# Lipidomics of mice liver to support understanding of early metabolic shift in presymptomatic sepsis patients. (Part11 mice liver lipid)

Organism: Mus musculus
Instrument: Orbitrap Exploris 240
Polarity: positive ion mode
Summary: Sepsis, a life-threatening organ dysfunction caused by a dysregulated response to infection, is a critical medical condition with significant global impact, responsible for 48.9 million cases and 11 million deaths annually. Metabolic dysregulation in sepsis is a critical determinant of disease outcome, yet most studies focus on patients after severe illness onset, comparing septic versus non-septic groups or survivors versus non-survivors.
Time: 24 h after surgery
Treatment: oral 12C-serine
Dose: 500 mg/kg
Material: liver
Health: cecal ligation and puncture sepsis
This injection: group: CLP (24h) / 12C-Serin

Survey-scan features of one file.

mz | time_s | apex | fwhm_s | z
853.633 | 803 | 3.3e5 | 5 | -
653.512 | 803 | 3.1e5 | 3 | -
788.473 | 803 | 3.1e5 | 5 | -
843.962 | 803 | 3.0e5 | 4 | -
1256.931 | 803 | 2.9e5 | 7 | -
848.514 | 803 | 2.9e5 | 9 | -
1242.169 | 803 | 2.9e5 | 5 | -
775.466 | 803 | 2.6e5 | 5 | -
1242.420 | 803 | 2.1e5 | 6 | -
1256.178 | 803 | 1.8e5 | 6 | 2
780.591 | 804 | 7.9e5 | 3 | 1
804.592 | 804 | 7.8e5 | 5 | -
1008.748 | 804 | 4.6e5 | 7 | 1
1008.950 | 804 | 4.1e5 | 4 | -
1009.150 | 804 | 4.0e5 | 5 | -
997.140 | 804 | 4.0e5 | 4 | -
1020.358 | 804 | 3.2e5 | 7 | -
1270.686 | 804 | 2.9e5 | 3 | -
1270.939 | 804 | 2.7e5 | 4 | -
734.122 | 804 | 2.6e5 | 5 | -
904.668 | 804 | 2.4e5 | 6 | -
685.504 | 804 | 2.1e5 | 4 | -
915.881 | 804 | 2.1e5 | 5 | -
862.638 | 804 | 1.9e5 | 6 | -
836.954 | 804 | 1.8e5 | 10 | -
570.459 | 804 | 1.8e5 | 12 | -
528.411 | 804 | 1.8e5 | 12 | -
725.974 | 804 | 1.7e5 | 5 | -
1020.556 | 805 | 4.0e5 | 5 | -
1020.760 | 805 | 3.6e5 | 5 | -
1031.965 | 805 | 3.0e5 | 5 | -
1285.450 | 805 | 2.6e5 | 3 | 2
872.644 | 805 | 2.4e5 | 7 | -
666.576 | 805 | 2.4e5 | 3 | -
1097.063 | 805 | 2.2e5 | 3 | -
1299.960 | 805 | 2.1e5 | 6 | -
242.121 | 805 | 1.9e5 | 12 | -
964.709 | 805 | 1.6e5 | 8 | -
742.414 | 805 | 3.6e5 | 3 | -
1032.166 | 805 | 3.4e5 | 7 | -
853.301 | 805 | 3.0e5 | 5 | -
1300.209 | 805 | 2.9e5 | 5 | -
1055.785 | 805 | 2.8e5 | 4 | -
804.488 | 805 | 2.8e5 | 7 | -
1043.975 | 805 | 2.8e5 | 4 | -
1043.574 | 805 | 2.8e5 | 5 | -
781.912 | 805 | 2.7e5 | 5 | -
777.074 | 805 | 2.6e5 | 3 | -
742.556 | 805 | 2.5e5 | 2 | -
725.831 | 805 | 2.3e5 | 7 | -
750.993 | 805 | 2.1e5 | 4 | -
1020.156 | 805 | 2.1e5 | 6 | -
742.270 | 805 | 2.0e5 | 7 | -
584.473 | 805 | 1.3e5 | 9 | -
629.512 | 806 | 1.1e6 | 5 | -
624.556 | 806 | 8.2e5 | 5 | -
1043.774 | 806 | 3.9e5 | 3 | -
863.140 | 806 | 3.9e5 | 7 | -
1055.184 | 806 | 3.3e5 | 4 | -
1032.366 | 806 | 3.0e5 | 5 | -
1055.384 | 806 | 2.8e5 | 6 | -
866.665 | 806 | 2.6e5 | 4 | -
1067.191 | 806 | 2.5e5 | 6 | -
1020.959 | 806 | 2.2e5 | 6 | -
1044.178 | 806 | 2.2e5 | 5 | -
1055.584 | 806 | 2.2e5 | 5 | -
882.491 | 806 | 2.1e5 | 5 | -
1043.375 | 806 | 2.1e5 | 4 | -
767.433 | 806 | 2.0e5 | 6 | -
649.517 | 806 | 1.8e5 | 3 | -
1054.983 | 806 | 1.8e5 | 5 | -
950.504 | 806 | 1.7e5 | 5 | -
872.481 | 806 | 1.6e5 | 5 | 3
1169.617 | 806 | 1.5e5 | 3 | -
767.289 | 806 | 1.5e5 | 6 | -
939.500 | 806 | 1.4e5 | 3 | -
1066.791 | 806 | 2.6e5 | 7 | 1
862.973 | 806 | 2.2e5 | 7 | 3
882.324 | 806 | 2.1e5 | 5 | 3
758.857 | 806 | 1.8e5 | 6 | -
784.016 | 806 | 1.6e5 | 5 | -
759.284 | 806 | 1.5e5 | 5 | -
1078.400 | 807 | 3.2e5 | 5 | -
676.553 | 807 | 3.1e5 | 3 | 1
901.669 | 807 | 2.9e5 | 3 | -
1078.601 | 807 | 2.3e5 | 5 | -
758.998 | 807 | 2.0e5 | 5 | -
892.333 | 807 | 2.0e5 | 5 | -
1329.231 | 807 | 1.9e5 | 3 | -
767.148 | 807 | 1.8e5 | 5 | -
1067.394 | 807 | 1.7e5 | 5 | -
278.893 | 807 | 1.7e5 | 12 | -
1314.719 | 807 | 1.6e5 | 5 | -
902.007 | 807 | 1.5e5 | 5 | -
732.613 | 807 | 1.4e5 | 3 | -
464.374 | 807 | 1.2e5 | 8 | -
1066.992 | 808 | 3.7e5 | 5 | -
774.635 | 808 | 2.9e5 | 7 | 1
891.997 | 808 | 2.9e5 | 5 | -
911.513 | 808 | 2.8e5 | 5 | -
775.437 | 808 | 2.6e5 | 5 | -
1031.764 | 808 | 2.4e5 | 7 | -
220.935 | 808 | 2.1e5 | 12 | -
750.849 | 808 | 2.1e5 | 4 | -
795.429 | 808 | 1.6e5 | 3 | -
418.880 | 808 | 1.4e5 | 10 | -
288.922 | 808 | 5.6e5 | 19 | -
580.567 | 808 | 3.9e5 | 4 | 1
606.583 | 808 | 3.8e5 | 3 | 1
602.549 | 808 | 3.0e5 | 3 | -
800.456 | 808 | 2.8e5 | 5 | -
792.165 | 808 | 2.6e5 | 5 | -
1078.800 | 808 | 2.5e5 | 4 | -
750.705 | 808 | 2.4e5 | 7 | -
1101.616 | 808 | 2.3e5 | 4 | -
901.839 | 808 | 2.1e5 | 5 | -
930.692 | 808 | 2.0e5 | 3 | 3
1090.610 | 808 | 1.9e5 | 3 | -
1358.001 | 808 | 1.9e5 | 3 | 2
1358.256 | 808 | 1.8e5 | 5 | -
1089.806 | 808 | 1.8e5 | 4 | -
1090.008 | 808 | 1.8e5 | 5 | -
767.575 | 808 | 1.7e5 | 5 | -
282.905 | 808 | 1.7e5 | 12 | -
562.556 | 808 | 1.7e5 | 3 | -
911.847 | 808 | 1.6e5 | 4 | -
1113.825 | 808 | 1.5e5 | 5 | -
679.671 | 808 | 1.4e5 | 3 | -
706.496 | 808 | 1.4e5 | 8 | -
1102.017 | 809 | 3.5e5 | 3 | -
921.185 | 809 | 3.4e5 | 5 | -
628.565 | 809 | 2.4e5 | 4 | -
1101.817 | 809 | 2.3e5 | 6 | -
1136.441 | 809 | 2.2e5 | 5 | -
1125.033 | 809 | 2.0e5 | 4 | -
1090.209 | 809 | 2.0e5 | 5 | -
783.729 | 809 | 1.8e5 | 5 | -
1372.764 | 809 | 1.5e5 | 4 | -
1102.219 | 809 | 1.4e5 | 5 | -
558.421 | 809 | 1.3e5 | 10 | -
809.038 | 809 | 1.3e5 | 5 | -
1401.784 | 809 | 1.2e5 | 5 | -
1113.626 | 810 | 2.4e5 | 5 | -
1113.425 | 810 | 2.3e5 | 5 | -
808.747 | 810 | 2.3e5 | 3 | -
1124.631 | 810 | 2.3e5 | 4 | -
1125.234 | 810 | 2.2e5 | 4 | -
800.312 | 810 | 2.0e5 | 3 | -
1113.225 | 810 | 1.7e5 | 5 | -
1125.436 | 810 | 1.7e5 | 5 | -
921.018 | 810 | 1.6e5 | 4 | 2
817.041 | 810 | 1.5e5 | 5 | -
1136.242 | 810 | 1.4e5 | 5 | -
969.555 | 810 | 1.4e5 | 4 | 3
792.595 | 810 | 1.3e5 | 5 | -
940.198 | 810 | 1.2e5 | 4 | 2
824.653 | 810 | 5.9e5 | 5 | -
850.671 | 810 | 2.1e5 | 7 | 1
1113.025 | 810 | 2.1e5 | 3 | 1
1124.833 | 810 | 2.1e5 | 5 | -
940.366 | 810 | 1.8e5 | 5 | 3
1148.649 | 810 | 1.6e5 | 3 | -
760.464 | 810 | 1.5e5 | 10 | -
833.766 | 810 | 1.4e5 | 3 | -
959.548 | 810 | 1.2e5 | 5 | 3
569.433 | 811 | 7.4e5 | 8 | 1
576.535 | 811 | 5.5e5 | 7 | 1
645.486 | 811 | 5.5e5 | 4 | 1
630.515 | 811 | 4.9e5 | 4 | -
625.560 | 811 | 4.0e5 | 4 | -
590.551 | 811 | 3.6e5 | 7 | 1
475.415 | 811 | 2.3e5 | 7 | -
1148.451 | 811 | 2.0e5 | 4 | -
960.047 | 811 | 1.9e5 | 3 | -
620.597 | 811 | 1.9e5 | 4 | 1
950.207 | 811 | 1.8e5 | 5 | -
1148.049 | 811 | 1.8e5 | 4 | -
1159.858 | 811 | 1.7e5 | 5 | -
1206.791 | 811 | 1.6e5 | 4 | -
842.058 | 811 | 1.5e5 | 3 | -
1136.842 | 811 | 1.5e5 | 5 | -
572.437 | 811 | 1.4e5 | 8 | -
1171.467 | 811 | 1.4e5 | 3 | -
226.952 | 811 | 1.3e5 | 9 | -
1182.875 | 811 | 1.3e5 | 3 | -
707.500 | 812 | 1.3e6 | 4 | -
728.619 | 812 | 4.1e5 | 4 | -
1148.252 | 812 | 2.3e5 | 4 | -
989.069 | 812 | 2.2e5 | 3 | -
979.228 | 812 | 2.1e5 | 4 | 3
841.916 | 812 | 2.1e5 | 3 | -
753.566 | 812 | 2.0e5 | 5 | -
979.394 | 812 | 1.9e5 | 4 | -
1160.061 | 812 | 1.9e5 | 3 | -
950.373 | 812 | 1.9e5 | 5 | -
1171.668 | 812 | 1.8e5 | 3 | -
998.743 | 812 | 1.8e5 | 3 | -
652.587 | 812 | 1.7e5 | 9 | -
666.604 | 812 | 1.7e5 | 3 | -
625.237 | 812 | 1.7e5 | 11 | -
600.468 | 812 | 1.6e5 | 9 | -
660.488 | 812 | 1.6e5 | 7 | -
1159.659 | 812 | 1.4e5 | 3 | -
724.041 | 812 | 1.3e5 | 7 | -
283.175 | 812 | 1.2e5 | 10 | -
553.460 | 812 | 1.2e5 | 4 | -
715.607 | 812 | 2.4e5 | 3 | -
825.188 | 812 | 1.8e5 | 5 | -
523.451 | 812 | 1.8e5 | 3 | -
746.185 | 812 | 1.7e5 | 3 | -
419.315 | 812 | 1.3e5 | 9 | -
731.542 | 812 | 1.3e5 | 5 | -
554.176 | 812 | 1.2e5 | 6 | -
614.551 | 813 | 2.6e5 | 3 | 1
432.280 | 813 | 1.2e5 | 8 | -
655.527 | 814 | 7.9e5 | 3 | 1
717.541 | 814 | 4.9e5 | 3 | 1
712.585 | 814 | 4.8e5 | 3 | 1
701.409 | 814 | 4.1e5 | 25 | -
969.733 | 814 | 2.7e5 | 7 | 1
733.513 | 814 | 2.4e5 | 3 | -
650.571 | 814 | 6.9e5 | 5 | 1
786.603 | 814 | 4.4e5 | 19 | -
671.502 | 814 | 4.2e5 | 3 | -
693.542 | 815 | 8.8e5 | 5 | -
951.636 | 815 | 6.9e5 | 5 | -
965.623 | 815 | 5.4e5 | 5 | -
780.590 | 815 | 5.0e5 | 5 | -
920.641 | 815 | 4.2e5 | 5 | -
923.641 | 815 | 3.5e5 | 3 | -
338.342 | 815 | 3.5e5 | 25 | -
632.598 | 815 | 3.4e5 | 4 | -
876.684 | 815 | 3.4e5 | 4 | -
610.625 | 815 | 2.8e5 | 42 | -
688.586 | 816 | 1.2e6 | 5 | 1
866.652 | 816 | 6.1e5 | 5 | 2
971.642 | 816 | 5.2e5 | 5 | 1
964.780 | 816 | 5.1e5 | 7 | 1
894.627 | 816 | 5.1e5 | 5 | 1
854.145 | 816 | 4.3e5 | 3 | 2
684.203 | 816 | 4.2e5 | 62 | -
203.424 | 816 | 3.1e5 | 5 | -
883.648 | 816 | 2.8e5 | 6 | -
826.668 | 816 | 2.6e5 | 6 | -
665.499 | 816 | 2.1e5 | 4 | -
382.317 | 816 | 1.6e5 | 12 | -
203.086 | 816 | 1.1e6 | 5 | 3
897.635 | 816 | 8.4e5 | 6 | 1
426.320 | 816 | 8.3e5 | 5 | -
708.614 | 816 | 7.8e5 | 4 | 1
800.654 | 816 | 6.5e5 | 5 | 1
694.599 | 816 | 5.0e5 | 4 | 1
893.624 | 816 | 4.9e5 | 5 | -
1229.500 | 816 | 4.0e5 | 4 | -
978.758 | 816 | 3.9e5 | 5 | -
972.735 | 816 | 3.5e5 | 5 | -
227.450 | 816 | 3.5e5 | 5 | -
789.721 | 816 | 2.6e5 | 5 | -
936.750 | 816 | 2.5e5 | 17 | -
704.517 | 816 | 2.4e5 | 4 | -
900.644 | 816 | 2.4e5 | 3 | -
484.384 | 816 | 2.3e5 | 71 | -
388.254 | 816 | 2.2e5 | 28 | -
822.658 | 817 | 1.4e6 | 3 | 2
877.640 | 817 | 1.2e6 | 5 | 1
657.507 | 817 | 8.2e5 | 4 | -
680.582 | 817 | 7.6e5 | 5 | -
673.480 | 817 | 7.6e5 | 5 | 1
819.652 | 817 | 6.7e5 | 3 | 2
658.510 | 817 | 6.6e5 | 5 | -
939.610 | 817 | 5.7e5 | 3 | -
681.585 | 817 | 5.5e5 | 4 | -
832.657 | 817 | 4.5e5 | 5 | 2
884.650 | 817 | 4.4e5 | 3 | -
933.635 | 817 | 3.8e5 | 5 | -
701.528 | 817 | 3.0e5 | 6 | -
413.312 | 817 | 2.8e5 | 4 | -
743.544 | 817 | 2.5e5 | 7 | -
426.822 | 817 | 2.1e5 | 5 | -
396.332 | 817 | 1.8e5 | 14 | -
1378.157 | 818 | 1.3e6 | 3 | 1
790.631 | 818 | 1.1e6 | 5 | 1
871.622 | 818 | 6.0e5 | 5 | 1
1147.326 | 818 | 5.8e5 | 5 | 1
710.519 | 818 | 4.5e5 | 10 | -
810.154 | 818 | 3.9e5 | 3 | -
745.548 | 818 | 3.7e5 | 5 | -
735.533 | 818 | 3.2e5 | 6 | -
760.584 | 818 | 3.1e5 | 10 | -
715.606 | 818 | 3.0e5 | 7 | 1
838.629 | 818 | 7.2e5 | 4 | 1
371.240 | 818 | 6.3e5 | 9 | -
693.567 | 818 | 5.7e5 | 3 | -
925.620 | 818 | 5.4e5 | 3 | -
867.609 | 818 | 3.2e5 | 3 | -
540.447 | 818 | 1.7e5 | 131 | -
628.587 | 819 | 9.5e5 | 3 | 1
814.284 | 819 | 7.3e5 | 4 | -
815.285 | 819 | 7.0e5 | 3 | 1
720.613 | 819 | 3.3e5 | 5 | -
659.483 | 819 | 3.2e5 | 3 | -
653.466 | 819 | 2.7e5 | 3 | -
678.567 | 819 | 1.1e6 | 5 | 1
683.523 | 819 | 5.8e5 | 3 | -
699.495 | 819 | 4.2e5 | 3 | -
706.598 | 819 | 4.0e5 | 4 | -
734.629 | 819 | 3.9e5 | 4 | 1
236.168 | 819 | 1.9e5 | 5 | -
842.664 | 820 | 6.0e5 | 8 | 1
651.531 | 820 | 1.8e5 | 4 | -
611.628 | 820 | 1.3e5 | 8 | -
1034.821 | 820 | 1.3e5 | 4 | -
646.577 | 820 | 1.3e5 | 3 | -
941.704 | 820 | 1.2e5 | 20 | -
714.604 | 821 | 6.0e5 | 7 | -
719.560 | 821 | 5.6e5 | 5 | 1
742.632 | 821 | 2.7e5 | 5 | 1
1279.955 | 821 | 1.5e5 | 3 | -
964.712 | 821 | 1.3e5 | 7 | -
702.488 | 821 | 2.7e5 | 6 | -
970.740 | 821 | 1.3e5 | 19 | -
1021.846 | 821 | 1.2e5 | 4 | -
313.274 | 822 | 9.4e5 | 5 | 1
679.481 | 822 | 5.5e5 | 5 | -
1228.007 | 822 | 4.7e5 | 3 | 1
747.469 | 822 | 4.1e5 | 4 | 1
675.471 | 822 | 4.1e5 | 4 | 1
371.101 | 822 | 2.7e5 | 151 | -
815.457 | 822 | 2.3e5 | 3 | -
614.409 | 822 | 1.8e5 | 9 | -
665.495 | 822 | 1.7e5 | 7 | -
520.486 | 822 | 1.6e5 | 20 | -
566.570 | 822 | 1.4e5 | 10 | -
738.549 | 823 | 1.4e6 | 66 | -
1262.049 | 823 | 1.2e6 | 3 | 1
778.912 | 823 | 2.1e5 | 5 | -
523.451 | 823 | 2.1e5 | 5 | 1
587.366 | 823 | 2.0e5 | 13 | -
729.500 | 823 | 2.0e5 | 6 | -
223.064 | 823 | 2.0e5 | 55 | -
626.235 | 823 | 1.8e5 | 42 | -
686.550 | 823 | 1.7e5 | 5 | -
498.452 | 823 | 1.3e5 | 11 | -
579.361 | 823 | 1.3e5 | 9 | -
814.640 | 823 | 1.3e5 | 8 | -
732.546 | 823 | 1.2e5 | 9 | -
718.634 | 823 | 6.3e5 | 4 | 1
704.582 | 823 | 5.5e5 | 3 | 1
892.679 | 823 | 3.6e5 | 5 | 1
341.305 | 823 | 3.0e5 | 4 | -
760.645 | 823 | 2.8e5 | 3 | -
710.395 | 823 | 2.0e5 | 14 | -
674.609 | 823 | 1.5e5 | 8 | -
1020.844 | 823 | 1.4e5 | 16 | -
688.584 | 824 | 7.2e5 | 3 | 1
732.613 | 824 | 2.1e5 | 5 | -
653.572 | 824 | 2.0e5 | 3 | -
639.660 | 824 | 1.9e5 | 7 | -
726.625 | 824 | 1.5e5 | 10 | -
693.567 | 825 | 1.2e6 | 5 | 1
1288.065 | 825 | 8.2e5 | 3 | 1
610.184 | 825 | 3.0e5 | 52 | 1
728.500 | 825 | 2.9e5 | 5 | -
744.671 | 825 | 1.9e5 | 3 | -
720.872 | 825 | 1.8e5 | 9 | -
937.753 | 825 | 1.7e5 | 9 | -
796.581 | 825 | 1.5e5 | 16 | -
623.501 | 825 | 1.5e5 | 5 | -
513.418 | 825 | 1.5e5 | 5 | -
646.474 | 825 | 1.2e5 | 35 | -
716.521 | 825 | 1.2e5 | 11 | -
694.634 | 825 | 1.4e6 | 4 | 1
705.496 | 825 | 6.3e5 | 4 | 1
866.663 | 825 | 5.1e5 | 4 | 1
688.610 | 825 | 3.8e5 | 3 | -
841.473 | 825 | 2.2e5 | 3 | -
784.579 | 825 | 2.1e5 | 3 | -
691.509 | 825 | 1.5e5 | 3 | -
936.568 | 825 | 1.2e5 | 37 | -
1281.042 | 825 | 1.2e5 | 3 | -
621.546 | 826 | 1.2e6 | 4 | 1
711.515 | 826 | 8.2e5 | 5 | 1
701.486 | 826 | 3.9e5 | 3 | -
773.484 | 826 | 3.1e5 | 4 | 1
725.397 | 826 | 2.4e5 | 3 | -
1305.971 | 826 | 2.2e5 | 3 | 1
537.535 | 826 | 2.1e5 | 53 | -
652.587 | 826 | 2.0e5 | 3 | -
297.082 | 826 | 2.0e5 | 20 | -
764.639 | 826 | 1.6e5 | 5 | -
703.484 | 826 | 1.3e5 | 5 | -
425.363 | 826 | 1.2e5 | 14 | -
284.331 | 826 | 1.2e5 | 3 | -
751.560 | 827 | 2.9e5 | 9 | -
282.905 | 827 | 1.6e5 | 35 | -
1263.115 | 827 | 5.7e5 | 5 | -
746.326 | 827 | 3.4e5 | 3 | -
1237.099 | 827 | 1.9e5 | 5 | 1
740.221 | 827 | 1.2e5 | 18 | 3
658.553 | 828 | 1.1e6 | 3 | 1
